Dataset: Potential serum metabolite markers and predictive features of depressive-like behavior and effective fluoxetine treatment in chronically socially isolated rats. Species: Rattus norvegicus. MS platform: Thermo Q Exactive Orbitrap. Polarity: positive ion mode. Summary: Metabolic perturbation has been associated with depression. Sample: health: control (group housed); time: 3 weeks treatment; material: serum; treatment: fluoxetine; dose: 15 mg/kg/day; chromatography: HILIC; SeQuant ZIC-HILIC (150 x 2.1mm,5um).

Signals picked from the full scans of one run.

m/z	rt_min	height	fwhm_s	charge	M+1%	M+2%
64.0158	0.17	2.2e5	17	-	-	-
83.0496	0.17	2.7e4	38	-	-	-
84.0572	0.23	4.7e5	22	-	-	-
83.0569	0.23	1.6e5	14	-	-	-
130.0860	0.29	4.9e5	32	-	-	-
74.0963	0.29	4.2e5	11	-	-	-
366.3356	0.29	2.0e5	29	-	-	-
343.3392	0.29	1.1e5	29	-	-	-
83.0556	0.29	1.1e5	18	-	-	-
83.0512	0.29	7.1e4	18	-	-	-
85.0669	0.29	5.1e4	49	-	-	-
147.9833	0.29	3.5e4	25	-	-	-
156.0417	0.29	3.2e4	22	-	-	-
129.1383	0.29	2.6e4	39	-	-	-
60.0446	0.41	4.0e5	18	-	-	-
83.0522	0.52	6.2e4	22	-	-	-
371.3703	0.52	5.8e4	39	-	-	-
104.1068	0.76	1.5e6	21	-	-	-
74.0963	0.76	3.8e5	50	-	-	-
81.0476	0.76	3.1e4	21	-	-	-
896.7676	0.82	5.1e5	17	1	62	-
671.5738	0.88	1.2e6	10	-	-	-
706.6107	0.88	8.9e5	13	1	58	-
423.3250	0.88	6.5e5	10	-	-	-
898.7818	0.88	3.7e5	27	1	49	-
107.3414	0.88	1.6e5	17	-	-	-
870.7528	0.88	1.1e5	24	-	-	-
83.0677	0.88	9.1e4	27	-	-	-
325.2151	0.93	1.1e6	17	-	-	-
319.2257	0.93	1.0e6	13	-	-	-
335.2206	0.93	7.3e5	13	-	-	-
165.0906	0.93	7.3e5	13	-	-	-
117.0696	0.93	6.5e5	13	-	-	-
119.0852	0.93	6.3e5	17	-	-	-
279.2310	0.93	6.3e5	24	-	-	-
152.0702	0.93	6.3e5	13	-	-	-
131.0852	0.93	6.1e5	10	-	-	-
333.2050	0.93	5.7e5	10	-	-	-
147.1164	0.93	5.4e5	17	-	-	-
872.7672	0.93	5.4e5	24	1	54	-
175.1477	0.93	5.0e5	10	-	-	-
193.1219	0.93	4.3e5	23	-	-	-
161.1320	0.93	4.2e5	10	-	-	-
115.0539	0.93	4.2e5	13	-	-	-
343.2256	0.93	4.2e5	17	-	-	-
135.1165	0.93	4.1e5	13	-	-	-
105.0697	0.93	4.0e5	10	-	-	-
351.2153	0.93	3.7e5	20	-	-	-
133.1009	0.93	3.6e5	10	-	-	-
121.1009	0.93	3.3e5	13	-	-	-
145.1008	0.93	3.1e5	10	-	-	-
123.1165	0.93	3.1e5	10	-	-	-
128.0617	0.93	3.1e5	13	-	-	-
149.1321	0.93	3.1e5	20	-	-	-
205.1218	0.93	3.0e5	13	-	-	-
109.1009	0.93	2.9e5	17	-	-	-
143.0852	0.93	2.8e5	17	-	-	-
149.0957	0.93	2.8e5	10	-	-	-
233.1529	0.93	2.6e5	13	-	-	-
193.1582	0.93	2.5e5	17	-	-	-
211.1687	0.93	2.5e5	17	-	-	-
219.1373	0.93	2.2e5	20	-	-	-
429.4024	0.93	1.9e5	17	-	-	-
846.7509	0.93	1.7e5	17	-	-	-
195.1011	0.93	1.6e5	10	-	-	-
137.0958	0.93	1.6e5	17	-	-	-
599.5021	0.93	1.5e5	20	-	-	-
133.0641	0.93	1.3e5	20	-	-	-
171.1375	0.93	1.1e5	17	-	-	-
183.1011	0.99	9.4e5	13	-	-	-
73.0647	0.99	8.0e5	10	-	-	-
169.0855	0.99	6.7e5	17	-	-	-
211.1323	0.99	5.4e5	24	-	-	-
168.1015	0.99	4.2e5	17	-	-	-
235.1685	0.99	3.9e5	13	-	-	-
171.1487	0.99	3.7e5	17	-	-	-
386.2523	0.99	3.7e5	24	-	-	-
123.0802	0.99	3.7e5	13	-	-	-
83.0493	0.99	2.9e5	17	-	-	-
177.0906	0.99	2.6e5	17	-	-	-
251.1845	0.99	2.3e5	17	-	-	-
238.1077	0.99	2.3e5	17	-	-	-
266.1743	0.99	2.0e5	10	-	-	-
194.1171	0.99	1.8e5	20	-	-	-
151.1114	0.99	1.8e5	20	-	-	-
219.1738	0.99	1.8e5	13	-	-	-
237.1478	0.99	1.8e5	13	-	-	-
132.0804	0.99	1.8e5	20	-	-	-
195.1374	0.99	1.5e5	10	-	-	-
139.0750	0.99	1.4e5	13	-	-	-
250.1793	0.99	1.4e5	20	-	-	-
225.1478	0.99	1.2e5	20	-	-	-
200.1640	0.99	1.2e5	20	-	-	-
614.4824	0.99	1.0e5	20	-	-	-
300.1796	0.99	7.8e4	24	-	-	-
300.2009	1.04	1.5e6	20	-	-	-
60.0445	1.04	1.4e6	13	-	-	-
61.0398	1.04	1.4e6	13	-	-	-
179.1175	1.04	1.4e6	10	-	-	-
114.0911	1.04	1.2e6	20	-	-	-
